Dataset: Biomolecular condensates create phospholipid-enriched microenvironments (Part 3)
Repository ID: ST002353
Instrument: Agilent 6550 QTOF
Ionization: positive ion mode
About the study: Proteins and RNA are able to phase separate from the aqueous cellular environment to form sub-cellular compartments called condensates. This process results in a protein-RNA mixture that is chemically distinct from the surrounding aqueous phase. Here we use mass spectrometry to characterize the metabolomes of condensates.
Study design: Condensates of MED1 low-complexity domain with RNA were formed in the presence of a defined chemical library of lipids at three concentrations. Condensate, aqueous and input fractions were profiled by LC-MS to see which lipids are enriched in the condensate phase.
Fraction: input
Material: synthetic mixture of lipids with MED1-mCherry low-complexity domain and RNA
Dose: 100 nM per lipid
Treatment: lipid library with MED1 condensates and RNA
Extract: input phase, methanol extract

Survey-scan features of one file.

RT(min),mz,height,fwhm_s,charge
1.17,307.300,4.9e4,27,1
1.17,276.195,4.4e4,22,-
1.18,250.987,7.3e4,10,-
1.20,504.325,4.7e6,6,1
1.20,487.298,8.7e5,7,1
1.20,545.351,3.9e5,6,1
1.20,565.275,2.6e5,14,1
1.20,973.587,1.2e5,4,1
1.20,582.301,1.0e5,14,1
1.20,532.355,9.1e4,8,1
1.22,623.328,4.4e4,11,-
1.27,927.426,1.5e5,6,1
1.28,869.375,2.6e6,8,1
1.28,1177.459,2.5e5,10,1
1.30,801.553,9.6e4,8,1
1.32,1344.575,8.6e4,6,2
1.33,885.370,1.9e6,9,1
1.33,663.455,1.7e6,8,1
1.33,902.396,4.8e5,8,1
1.33,680.480,9.7e4,7,1
1.33,721.507,5.4e4,8,1
1.33,943.421,4.2e4,9,1
1.35,654.332,1.2e5,6,1
1.35,637.306,4.5e4,5,1
1.36,473.318,6.2e4,5,1
1.38,502.317,9.9e5,5,1
1.40,485.290,9.9e5,5,1
1.40,392.255,4.1e5,5,-
1.40,452.322,2.8e5,5,1
1.40,543.343,1.2e5,5,-
1.40,337.201,5.5e4,5,-
1.42,366.373,1.6e5,11,1
1.43,768.538,3.8e5,7,1
1.43,254.211,6.4e4,17,-
1.45,393.287,1.9e7,11,1
1.45,376.260,8.3e6,11,1
1.45,751.513,1.6e6,7,1
1.45,675.678,8.6e5,16,1
1.45,244.190,4.6e5,11,1
1.45,696.235,3.5e5,12,1
1.45,434.312,2.4e5,7,-
1.45,398.241,1.8e5,10,-
1.45,209.154,1.7e5,12,1
1.45,773.494,1.0e5,6,1
1.45,421.317,6.6e4,9,-
1.45,713.593,4.3e4,6,-
1.47,338.342,8.9e6,15,1
1.47,226.180,1.3e6,10,1
1.47,208.169,2.0e5,14,-
1.47,198.184,1.4e5,10,-
1.47,191.142,8.3e4,12,-
1.47,173.131,6.6e4,11,-
1.48,310.310,2.8e5,12,1
1.48,399.249,1.5e5,9,1
1.50,352.321,4.0e5,13,1
1.50,354.336,1.6e5,10,1
1.50,654.224,6.3e4,8,1
1.50,647.645,5.2e4,13,1
1.51,336.326,7.6e5,10,1
1.51,334.310,9.5e4,15,1
1.51,324.289,5.5e4,9,-
1.51,387.186,5.2e4,7,-
1.51,321.315,5.0e4,19,-
1.55,294.206,2.9e5,5,1
1.55,448.363,1.1e5,3,1
1.55,266.211,1.1e5,6,-
1.55,368.315,8.2e4,11,1
1.55,308.294,7.9e4,8,-
1.55,370.331,7.4e4,8,1
1.55,301.202,6.1e4,8,-
1.55,319.212,5.1e4,7,1
1.56,394.352,3.5e5,6,1
1.56,377.325,1.2e5,6,1
1.56,296.258,6.6e4,7,-
1.56,372.346,5.1e4,6,-
1.56,522.327,4.7e4,7,1
1.56,294.241,4.4e4,9,-
1.58,492.390,1.2e5,4,-
1.58,458.348,9.6e4,5,1
1.58,350.306,8.8e4,12,1
1.58,256.227,8.8e4,9,1
1.58,380.337,4.5e4,5,-
1.60,466.410,1.4e5,5,1
1.61,228.196,1.3e6,16,1
1.61,438.380,7.9e5,5,1
1.61,536.416,9.8e4,4,1
1.61,420.332,9.2e4,7,-
1.61,552.483,8.1e4,5,-
1.61,211.169,7.4e4,17,-
1.61,508.312,7.3e4,6,1
1.61,242.211,6.4e4,15,-
1.61,193.158,6.4e4,17,-
1.61,452.394,5.2e4,5,1
1.63,293.174,7.8e5,11,-
1.63,305.196,3.5e5,6,1
1.63,287.185,2.4e5,6,1
1.63,279.093,2.3e5,5,1
1.63,424.363,1.5e5,5,1
1.63,215.128,9.9e4,6,1
1.63,214.180,8.3e4,17,1
